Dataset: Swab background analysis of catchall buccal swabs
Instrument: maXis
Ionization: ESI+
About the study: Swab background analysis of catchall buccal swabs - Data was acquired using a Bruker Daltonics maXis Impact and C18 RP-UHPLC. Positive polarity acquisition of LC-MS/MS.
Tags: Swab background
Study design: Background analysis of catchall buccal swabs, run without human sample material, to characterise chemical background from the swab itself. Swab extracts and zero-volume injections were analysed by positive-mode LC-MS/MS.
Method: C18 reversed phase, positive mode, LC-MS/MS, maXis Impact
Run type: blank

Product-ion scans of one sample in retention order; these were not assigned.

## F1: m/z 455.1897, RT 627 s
strong (>30%): 455.190
medium (5-30%): 189.118 210.198 452.253 453.390
weak (<5%): 117.070 124.086 135.113 139.084 164.138 167.996 172.093 181.032 189.075 203.135 218.067 224.098 236.103 273.188 282.143 287.114 291.123 299.143 311.152 315.025 317.093 326.307 331.235 375.170 381.131 387.183 407.191 411.152 419.234 426.335 437.379

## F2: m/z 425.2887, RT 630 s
strong (>30%): 425.286
medium (5-30%): 81.071 87.045 101.057 123.117 159.116 172.092 179.095 187.111 187.150 194.105 201.117 213.165 215.147 217.152 226.015 236.142 254.116 256.240 265.177 267.172 268.118 272.154 301.202 319.100 322.165 345.172 362.421 364.200 365.174 376.264 380.406 382.444 423.274 423.309 423.371

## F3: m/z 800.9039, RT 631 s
strong (>30%): 103.017 103.076 147.100 149.048 151.086 239.097 241.071 249.081 345.194 495.286 748.694
medium (5-30%): 115.077 116.082 117.091 124.086 129.075 133.084 147.053 148.052 151.028 191.131 203.118 299.067 321.198 346.991 691.487 713.858 713.965 748.380 761.271 773.989 797.723 797.855 799.057

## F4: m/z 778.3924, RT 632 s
strong (>30%): 103.077 147.103 173.097 225.045 239.096
medium (5-30%): 45.060 89.060 102.065 103.033 105.082 115.094 119.018 129.073 147.052 148.105 149.048 151.084 188.067 195.114 299.063 341.015 342.230 345.192 356.087 389.213 400.120 433.237 451.249 477.280 490.315 763.290 770.111

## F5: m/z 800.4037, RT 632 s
strong (>30%): 89.061 103.075 129.072 133.083 147.046 147.102 148.061 148.110 151.090 173.093 181.074 217.131 221.085 238.086 281.053 299.064 397.115 463.219 534.261 565.319 689.266 724.452 731.309 748.353 797.064 798.675 800.411
medium (5-30%): 148.044 152.090 163.125 172.873 199.092 240.099 241.087 438.231 737.454

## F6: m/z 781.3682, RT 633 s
strong (>30%): 781.370
medium (5-30%): 103.076 103.968 126.064 129.072 135.119 147.102 148.064 149.050 173.059 173.101 176.066 177.128 197.119 210.111 219.078 219.113 221.080 222.096 225.046 239.103 249.085 254.102 277.142 284.106 285.014 323.157 337.162 363.200 597.308 598.339 773.519 778.400 779.485

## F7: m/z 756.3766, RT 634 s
strong (>30%): 103.075 133.086 149.045 225.044 239.095
medium (5-30%): 113.059 147.047 147.102 149.061 151.085 173.097 175.061 177.098 203.112 221.083 227.034 231.126 232.123 237.078 249.198 261.142 262.110 299.061 393.076 393.715 408.218 429.085 451.246 657.207 670.449 745.357 752.995 754.368

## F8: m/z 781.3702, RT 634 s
strong (>30%): 781.369
medium (5-30%): 89.058 103.076 104.079 124.101 129.069 133.091 147.063 147.101 149.045 167.057 173.098 195.109 237.083 239.095 241.105 287.149 294.122 327.082 451.255 482.240 493.326 609.366 613.213 658.267 675.249 693.369 716.361 738.690 763.410 773.518 777.704 778.375 778.702 779.046 779.774

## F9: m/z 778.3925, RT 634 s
strong (>30%): 103.076 225.041
medium (5-30%): 83.090 104.079 117.093 129.073 133.088 145.072 147.047 147.102 150.044 151.042 151.083 188.091 191.097 231.125 235.156 240.152 246.127 254.156 255.086 284.066 323.185 341.012 355.066 359.044 389.210 496.269 521.293 527.238 719.353 723.466 724.066 738.858 756.635 761.281

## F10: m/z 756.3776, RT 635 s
strong (>30%): 103.076
medium (5-30%): 117.063 121.061 133.089 145.072 147.051 147.104 149.048 173.099 177.051 177.121 182.103 195.052 195.120 197.124 221.084 222.092 225.044 226.044 239.093 241.125 281.052 281.097 299.056 300.060 310.695 319.174 323.098 331.183 341.018 407.227 435.740 451.245 710.328 715.358 717.342

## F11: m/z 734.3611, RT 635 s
strong (>30%): 103.077 147.063 147.102 149.044 189.095 221.089 237.077 239.093 299.063 319.169 389.219
medium (5-30%): 117.050 151.083 173.097 177.118 199.099 207.030 225.047 226.038 297.082 301.060 323.164 334.182 356.071 374.091 407.227 433.252 451.255 469.737 717.252 717.350 734.358

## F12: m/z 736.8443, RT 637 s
strong (>30%): 736.841
medium (5-30%): 103.076 149.044 163.059 173.096 222.083 225.044 363.195 389.210 495.276
weak (<5%): 104.081 128.155 147.050 203.120 221.087 237.087 239.096 299.057 357.065 456.772 529.074 671.339 687.282 701.289 733.682 734.009 734.678

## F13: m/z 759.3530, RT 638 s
strong (>30%): 759.356
medium (5-30%): 103.074 104.081 111.079 140.091 145.069 147.053 147.099 151.083 167.053 221.085 225.051 239.098 254.092 275.156 277.151 363.197 402.098 425.660 445.187 451.240 454.701 641.332 649.405 692.284 715.354 756.372 757.009
weak (<5%): 191.123 312.098 347.231 539.317 621.065 756.240

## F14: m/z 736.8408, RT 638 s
strong (>30%): 736.840
medium (5-30%): 103.077 734.683
weak (<5%): 87.928 104.079 119.076 147.104 149.047 151.086 167.063 172.092 191.129 195.108 197.099 207.031 212.130 221.084 225.044 266.999 299.061 307.145 389.210 392.217 416.274 495.277 641.333 733.346 733.576 733.672 734.020 734.362 735.012

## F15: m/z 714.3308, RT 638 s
strong (>30%): 714.328
medium (5-30%): 103.075 147.067 149.044 167.058 221.085 237.078 239.091 299.058 407.227
weak (<5%): 89.060 147.100 193.109 207.090 225.044 240.098 241.097 281.050 301.061 319.176 320.250 357.062 389.210 433.242 451.273 657.270 671.332 707.485

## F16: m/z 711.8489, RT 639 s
strong (>30%): 103.074 149.044
medium (5-30%): 87.046 117.086 133.085 147.047 147.101 151.087 160.087 167.059 173.101 221.084 225.043 226.042 237.077 281.054 281.110 299.063 300.066 345.192 355.079 363.196 389.213 407.222 409.202 451.245 569.232 675.228 688.293

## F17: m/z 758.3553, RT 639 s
strong (>30%): 758.351
medium (5-30%): 103.075 112.089 127.064 129.071 133.091 146.091 149.042 151.027 151.086 157.103 167.051 175.096 193.070 193.117 195.108 207.090 225.047 239.092 242.084 251.040 295.108 327.161 350.700 397.158 398.133 439.313 447.291 451.253 512.253 657.231 658.221 658.287 716.355 744.000 751.786

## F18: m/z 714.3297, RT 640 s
strong (>30%): 714.329
medium (5-30%): 103.074 147.099 149.046 173.100 191.078 239.093 246.132 249.080
weak (<5%): 129.073 175.118 193.118 210.113 221.085 221.130 222.085 225.044 237.073 268.144 270.127 313.114 329.034 345.190 389.213 433.242 533.245 615.140 630.306 671.252 673.267 712.824

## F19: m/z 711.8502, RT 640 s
strong (>30%): 103.076 147.101 149.046 221.083 225.044 237.078
medium (5-30%): 89.045 109.102 115.058 129.073 131.073 135.052 142.084 146.094 148.110 173.091 181.069 207.028 226.046 240.096 241.095 249.080 255.088 297.045 306.153 319.162 364.205 387.334 407.232 408.234 503.834 553.273 567.234 673.236 704.219 709.110

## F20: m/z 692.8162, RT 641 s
strong (>30%): 692.818
medium (5-30%): 103.075 225.045
weak (<5%): 87.043 104.077 147.054 147.070 149.048 159.100 163.061 167.058 189.096 221.081 222.088 232.114 239.097 240.093 300.120 345.182 363.202 389.218 567.244 615.158 643.273 657.288 690.684

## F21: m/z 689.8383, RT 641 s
strong (>30%): 103.075 147.065 147.101 149.044 167.057 225.043 239.098
medium (5-30%): 129.070 147.044 151.083 193.078 221.083 240.102 281.052 282.052 283.182 299.062 311.103 363.196 435.239 643.267 675.247

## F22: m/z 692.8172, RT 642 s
strong (>30%): 692.817
medium (5-30%): 103.076 147.065 221.083 239.099
weak (<5%): 104.077 115.075 129.071 147.104 167.058 208.038 209.012 225.042 275.143 311.092 355.065 433.243 583.284 604.095 606.394 658.301 673.227 683.743 688.271 689.985 690.312 690.981 691.241

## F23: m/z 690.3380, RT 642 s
strong (>30%): 103.076 225.048 239.093
medium (5-30%): 107.051 124.090 129.071 143.055 145.067 147.102 149.046 183.070 207.035 221.084 281.057 285.013 296.100 299.060 356.074 407.224 439.242 598.245 641.275 643.246 682.429

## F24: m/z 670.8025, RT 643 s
strong (>30%): 670.803
medium (5-30%): 103.076 147.102 149.048 167.049 222.083 657.327 664.771 668.400
weak (<5%): 85.107 159.103 221.086 223.062 227.038 246.118 250.082 283.085 301.171 335.137 345.190 363.125 598.770 599.239 628.371 659.293 669.231

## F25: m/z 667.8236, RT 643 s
strong (>30%): 103.075 147.102 149.045 207.032 225.041 237.083 239.096 240.094 249.081 299.059 355.072
medium (5-30%): 85.101 115.079 164.071 169.033 191.097 207.086 221.083 222.090 227.043 281.053 312.105 412.030 523.219 586.217 651.564

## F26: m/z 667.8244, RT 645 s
strong (>30%): 103.075 149.050 167.058 237.084 239.095 243.130 387.326 408.671 651.568
medium (5-30%): 102.953 117.091 133.093 148.071 221.084 233.124 251.056 268.137 273.247 300.060 311.103 323.114 387.354 389.207 433.233 474.143 583.269 639.101 665.641 665.776 665.874

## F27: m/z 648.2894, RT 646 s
strong (>30%): 648.290
medium (5-30%): 103.076 104.081 147.066 167.054 208.041 221.088 225.045 226.036 229.119 343.139 347.179 363.204 597.234 600.206 641.176
weak (<5%): 131.034 206.081 275.146 283.054 357.054 558.968 629.212 645.021

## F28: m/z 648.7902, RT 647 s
strong (>30%): 648.789
medium (5-30%): 98.926 103.074 109.100 143.036 148.051 149.045 169.033 225.047 228.016 232.123 239.099 240.097 248.197 481.313 645.293
weak (<5%): 155.071 227.041

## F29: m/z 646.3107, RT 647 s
strong (>30%): 103.078 125.131 147.100 149.044 191.070 207.035 221.081 238.079 239.099 241.090 248.126 281.049 281.250 285.005 299.064 307.263 379.161 425.328 451.261 465.237 473.235 509.270 553.300 609.285 613.266 633.645 643.459

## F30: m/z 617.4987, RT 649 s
strong (>30%): 617.502
medium (5-30%): 97.999 106.050 117.091 121.105 151.115 171.011 173.155 186.956 187.027 205.106 207.960 217.154 221.157 222.202 253.165 254.099 277.244 333.953 341.167 341.226 344.027 385.189 411.986 413.966 433.983 434.878 475.179 477.985 540.008 557.090 558.080 573.392 574.397 600.859 615.450

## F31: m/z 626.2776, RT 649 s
strong (>30%): 623.030 624.032 626.275
medium (5-30%): 101.095 103.077 149.060 150.047 167.058 207.084 217.896 219.169 268.986 282.058 285.015 295.101 301.084 319.172 332.933 363.132 375.966 393.970 395.990 415.976 416.956 477.978 479.000 495.271 522.006 541.005 542.014 559.016 623.380 623.690 624.393

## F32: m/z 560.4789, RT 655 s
strong (>30%): 114.091
medium (5-30%): 82.992 96.081 104.998 115.099 116.020 177.025 373.257 461.373 514.371
weak (<5%): 113.935 265.193

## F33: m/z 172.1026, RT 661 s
strong (>30%): 87.046
medium (5-30%): 86.063 86.868 88.047 91.055 93.046 100.082 102.047 105.072 111.059 112.078 114.133 117.063 118.053 128.130 130.070 131.077 132.098 143.081 144.064 145.092 148.104 153.054 153.128 156.088 157.081 158.110 169.066 170.103 172.100
weak (<5%): 73.017 97.078 129.099 144.103 150.978 168.085

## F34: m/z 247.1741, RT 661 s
strong (>30%): 124.091
medium (5-30%): 107.063 125.094 148.091 165.118
weak (<5%): 83.064 149.094 189.118

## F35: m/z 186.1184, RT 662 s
strong (>30%): 101.063 116.975 126.971 148.088
medium (5-30%): 61.941 96.076 98.964 100.076 100.958 101.965 102.071 102.959 106.902 112.081 114.035 115.967 117.984 118.970 121.090 124.082 126.099 127.980 128.969 130.069 132.085 139.991 145.079 146.096 148.971 157.097 159.098 171.117 172.102 173.100 174.116 184.085
